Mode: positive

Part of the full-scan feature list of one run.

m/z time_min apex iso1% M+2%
661.660 17.17 2.1e1 - -
629.591 17.17 2.1e1 - -
1357.983 17.17 1.9e1 - -
592.583 17.18 6.7e1 - -
644.615 17.18 4.8e1 - -
853.481 17.18 3.6e1 - -
217.114 17.18 2.6e1 - -
533.363 17.18 2.4e1 - -
599.524 17.18 2.2e1 - -
706.500 17.18 2.1e1 - -
452.406 17.18 1.7e1 - -
743.498 17.19 3.8e1 - -
419.325 17.19 3.6e1 - -
273.171 17.19 2.8e1 - -
546.494 17.19 2.7e1 - -
527.438 17.19 2.1e1 - -
575.535 17.19 1.9e1 - -
509.493 17.19 1.9e1 - -
518.480 17.19 1.7e1 - -
393.301 17.19 1.5e1 - -
607.593 17.20 3.3e1 - -
690.696 17.20 2.8e1 - -
624.638 17.21 3.9e1 - -
445.321 17.21 3.4e1 - -
534.503 17.21 3.2e1 - -
217.110 17.21 2.9e1 - -
611.634 17.21 2.5e1 - -
675.669 17.21 2.2e1 - -
627.574 17.21 2.1e1 - -
556.582 17.21 1.9e1 - -
541.574 17.21 1.8e1 - -
552.552 17.22 5.4e1 - -
650.664 17.22 4.6e1 - -
487.379 17.22 4.3e1 - -
621.612 17.22 4.2e1 - -
313.240 17.22 3.1e1 - -
705.535 17.22 2.8e1 - -
563.523 17.22 2.7e1 - -
421.331 17.22 2.7e1 - -
484.380 17.22 2.1e1 - -
